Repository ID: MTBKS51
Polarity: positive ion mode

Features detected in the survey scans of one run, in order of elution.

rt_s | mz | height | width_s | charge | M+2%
965 | 692.706 | 4.1e1 | 7 | - | -
965 | 542.575 | 3.8e1 | 3 | - | -
965 | 573.476 | 1.2e2 | 5 | - | -
965 | 465.404 | 1.1e2 | 11 | - | -
965 | 681.455 | 1.1e2 | 6 | - | -
965 | 650.657 | 8.8e1 | 9 | - | -
965 | 616.470 | 8.2e1 | 12 | - | -
965 | 660.644 | 8.0e1 | 18 | 1 | -
965 | 613.520 | 7.7e1 | 2 | - | -
965 | 426.399 | 7.2e1 | 5 | - | -
965 | 583.477 | 4.5e1 | 7 | - | -
965 | 704.704 | 4.5e1 | 3 | - | -
966 | 540.442 | 8.1e1 | 10 | - | -
966 | 624.640 | 7.6e1 | 7 | - | -
966 | 490.429 | 7.5e1 | 6 | - | -
966 | 536.172 | 3.4e1 | 14 | - | -
966 | 491.420 | 9.4e1 | 7 | - | -
966 | 426.395 | 8.8e1 | 8 | - | -
966 | 544.476 | 7.7e1 | 3 | - | -
966 | 411.358 | 7.0e1 | 9 | - | -
966 | 555.566 | 4.9e1 | 5 | - | -
966 | 697.606 | 3.6e1 | 5 | - | -
966 | 456.438 | 3.4e1 | 4 | - | -
967 | 438.386 | 1.2e2 | 10 | - | -
967 | 596.600 | 1.1e2 | 6 | - | -
967 | 551.528 | 1.0e2 | 4 | - | -
967 | 684.595 | 7.8e1 | 3 | - | -
967 | 670.585 | 7.6e1 | 4 | - | -
967 | 448.384 | 6.8e1 | 19 | - | -
967 | 419.335 | 6.1e1 | 15 | - | -
967 | 555.451 | 5.5e1 | 4 | - | -
967 | 610.192 | 4.2e1 | 19 | - | -
967 | 705.523 | 4.1e1 | 4 | - | -
967 | 711.631 | 3.3e1 | 4 | - | -
967 | 620.610 | 1.2e2 | 42 | - | -
967 | 459.361 | 9.3e1 | 7 | - | -
967 | 443.341 | 9.2e1 | 3 | - | -
967 | 499.402 | 9.1e1 | 12 | - | -
967 | 492.453 | 8.9e1 | 8 | - | -
967 | 605.570 | 8.8e1 | 6 | - | -
967 | 182.969 | 8.6e1 | 3 | - | -
967 | 473.377 | 8.5e1 | 5 | - | -
967 | 377.304 | 7.6e1 | 8 | - | -
967 | 597.505 | 6.5e1 | 7 | - | -
967 | 502.422 | 6.4e1 | 8 | - | -
967 | 409.361 | 6.0e1 | 7 | - | -
967 | 486.401 | 5.2e1 | 8 | - | -
967 | 595.488 | 3.9e1 | 4 | - | -
967 | 413.387 | 3.5e1 | 6 | - | -
968 | 553.549 | 9.2e1 | 9 | - | -
968 | 591.563 | 8.9e1 | 5 | - | -
968 | 489.414 | 8.6e1 | 4 | - | -
968 | 503.425 | 8.1e1 | 7 | - | -
968 | 463.395 | 8.0e1 | 16 | - | -
968 | 446.347 | 5.8e1 | 8 | - | -
968 | 291.257 | 5.5e1 | 9 | - | -
968 | 140.997 | 5.4e1 | 19 | - | -
968 | 469.443 | 5.3e1 | 4 | - | -
968 | 470.470 | 4.4e1 | 6 | - | -
968 | 389.286 | 3.8e1 | 14 | - | -
968 | 507.456 | 9.2e1 | 5 | - | -
968 | 533.476 | 9.2e1 | 8 | - | -
968 | 543.451 | 8.9e1 | 16 | - | -
968 | 557.461 | 8.8e1 | 5 | - | -
968 | 515.425 | 8.1e1 | 19 | - | -
968 | 545.466 | 7.8e1 | 7 | - | -
968 | 422.375 | 7.7e1 | 11 | - | -
968 | 391.294 | 7.5e1 | 8 | - | -
968 | 628.581 | 6.5e1 | 3 | - | -
968 | 354.287 | 5.8e1 | 11 | - | -
968 | 429.322 | 5.7e1 | 4 | - | -
968 | 596.509 | 5.0e1 | 6 | - | -
968 | 434.365 | 5.0e1 | 5 | - | -
968 | 355.289 | 4.6e1 | 4 | - | -
968 | 484.486 | 4.6e1 | 7 | - | -
968 | 680.711 | 3.9e1 | 4 | - | -
968 | 730.576 | 3.7e1 | 3 | - | -
968 | 704.512 | 3.6e1 | 4 | - | -
969 | 608.612 | 1.2e2 | 9 | - | -
969 | 441.371 | 1.0e2 | 6 | - | -
969 | 408.357 | 8.0e1 | 7 | - | -
969 | 600.472 | 7.1e1 | 5 | - | -
969 | 672.535 | 6.3e1 | 8 | - | -
969 | 663.470 | 5.9e1 | 31 | - | -
969 | 609.524 | 5.8e1 | 7 | - | -
969 | 402.298 | 4.5e1 | 4 | - | -
969 | 438.381 | 1.2e2 | 5 | - | -
969 | 626.568 | 8.1e1 | 6 | - | -
969 | 217.104 | 6.1e1 | 16 | - | -
969 | 744.598 | 5.0e1 | 10 | - | -
969 | 141.988 | 4.4e1 | 15 | - | -
969 | 802.622 | 3.1e1 | 4 | - | -
970 | 603.550 | 1.0e2 | 12 | - | -
970 | 636.640 | 9.7e1 | 22 | - | -
970 | 495.465 | 9.3e1 | 5 | - | -
970 | 479.425 | 8.4e1 | 16 | - | -
970 | 567.562 | 8.3e1 | 4 | - | -
970 | 453.401 | 8.2e1 | 5 | - | -
970 | 425.379 | 7.5e1 | 14 | - | -
970 | 461.389 | 6.9e1 | 3 | - | -
970 | 703.543 | 5.6e1 | 3 | - | -
970 | 444.347 | 4.4e1 | 5 | - | -
970 | 355.298 | 4.3e1 | 14 | - | -
970 | 469.452 | 3.9e1 | 4 | - | -
970 | 417.315 | 3.3e1 | 12 | - | -
970 | 195.124 | 3.3e1 | 9 | - | -
970 | 795.552 | 3.2e1 | 6 | - | -
970 | 500.520 | 3.2e1 | 4 | - | -
970 | 686.194 | 3.2e1 | 8 | - | -
970 | 598.519 | 1.1e2 | 5 | - | -
970 | 549.505 | 1.0e2 | 5 | - | -
970 | 547.500 | 8.3e1 | 5 | - | -
970 | 453.407 | 7.7e1 | 16 | - | -
970 | 488.394 | 6.9e1 | 4 | - | -
970 | 476.409 | 6.7e1 | 6 | - | -
970 | 597.515 | 6.1e1 | 4 | - | -
970 | 528.556 | 3.9e1 | 9 | - | -
971 | 602.560 | 1.2e2 | 21 | - | -
971 | 449.385 | 8.6e1 | 9 | - | -
971 | 473.371 | 8.1e1 | 9 | - | -
971 | 512.520 | 7.6e1 | 6 | - | -
971 | 182.966 | 7.6e1 | 6 | - | -
971 | 497.469 | 7.2e1 | 10 | - | -
971 | 664.679 | 5.7e1 | 8 | - | -
971 | 713.621 | 4.4e1 | 5 | - | -
971 | 478.427 | 8.7e1 | 11 | - | -
971 | 415.309 | 7.8e1 | 5 | - | -
971 | 613.517 | 7.2e1 | 4 | - | -
971 | 568.483 | 6.5e1 | 9 | - | -
971 | 460.377 | 5.6e1 | 5 | - | -
971 | 412.379 | 4.3e1 | 6 | - | -
971 | 625.643 | 3.9e1 | 12 | - | -
972 | 507.468 | 9.1e1 | 8 | - | -
972 | 466.422 | 9.1e1 | 9 | - | -
972 | 291.252 | 6.3e1 | 7 | - | -
972 | 555.560 | 4.6e1 | 5 | - | -
972 | 716.706 | 3.5e1 | 6 | - | -
972 | 582.591 | 1.2e2 | 9 | - | -
972 | 662.663 | 7.6e1 | 6 | - | -
972 | 494.815 | 4.5e1 | 10 | - | -
972 | 716.548 | 4.2e1 | 4 | - | -
972 | 661.650 | 3.5e1 | 5 | - | -
973 | 577.536 | 1.2e2 | 4 | - | -
973 | 521.475 | 1.0e2 | 8 | - | -
973 | 433.352 | 6.4e1 | 13 | - | -
973 | 489.339 | 6.2e1 | 4 | - | -
973 | 457.353 | 6.1e1 | 16 | - | -
973 | 716.564 | 5.5e1 | 7 | - | -
973 | 593.481 | 4.3e1 | 5 | - | -
973 | 760.595 | 3.9e1 | 6 | - | -
973 | 556.578 | 3.8e1 | 9 | - | -
973 | 702.699 | 3.8e1 | 10 | - | -
973 | 688.521 | 3.6e1 | 3 | - | -
973 | 512.514 | 8.9e1 | 7 | - | -
973 | 519.462 | 8.7e1 | 13 | - | -
973 | 463.401 | 8.2e1 | 8 | - | -
973 | 554.446 | 6.1e1 | 4 | - | -
973 | 474.384 | 6.0e1 | 8 | - | -
973 | 697.587 | 5.6e1 | 5 | - | -
973 | 354.293 | 5.5e1 | 6 | - | -
973 | 470.460 | 5.0e1 | 7 | - | -
973 | 564.435 | 4.9e1 | 4 | - | -
973 | 658.633 | 4.8e1 | 6 | - | -
973 | 704.690 | 3.9e1 | 8 | - | -
974 | 561.501 | 1.1e2 | 5 | - | -
974 | 455.387 | 1.0e2 | 9 | - | -
974 | 593.572 | 9.7e1 | 7 | - | -
974 | 642.562 | 9.2e1 | 7 | - | -
974 | 380.324 | 8.5e1 | 10 | - | -
974 | 541.444 | 8.2e1 | 7 | - | -
974 | 660.638 | 7.1e1 | 6 | - | -
974 | 675.560 | 6.7e1 | 3 | - | -
974 | 516.447 | 6.2e1 | 3 | - | -
974 | 429.320 | 5.7e1 | 3 | - | -
974 | 567.452 | 4.8e1 | 15 | - | -
974 | 555.574 | 4.6e1 | 5 | - | -
974 | 402.306 | 4.1e1 | 3 | - | -
974 | 251.189 | 3.9e1 | 11 | - | -
974 | 357.262 | 1.1e2 | 23 | - | -
974 | 557.456 | 9.9e1 | 7 | - | -
974 | 532.479 | 9.7e1 | 8 | - | -
974 | 391.289 | 8.7e1 | 22 | - | -
974 | 624.630 | 8.5e1 | 6 | - | -
974 | 579.571 | 8.2e1 | 6 | - | -
974 | 493.439 | 8.2e1 | 4 | - | -
974 | 467.424 | 7.2e1 | 4 | - | -
974 | 565.445 | 6.0e1 | 3 | - | -
974 | 426.397 | 5.5e1 | 2 | - | -
974 | 758.589 | 4.0e1 | 7 | - | -
974 | 353.296 | 3.8e1 | 5 | - | -
974 | 428.412 | 3.6e1 | 4 | - | -
974 | 692.710 | 3.5e1 | 3 | - | -
975 | 441.366 | 1.1e2 | 5 | - | -
975 | 450.398 | 9.6e1 | 6 | - | -
975 | 690.685 | 7.1e1 | 6 | - | -
975 | 643.560 | 6.9e1 | 5 | - | -
975 | 674.656 | 6.6e1 | 6 | 1 | -
975 | 555.455 | 6.3e1 | 4 | - | -
975 | 102.086 | 6.1e1 | 4 | - | -
975 | 349.295 | 4.5e1 | 15 | - | -
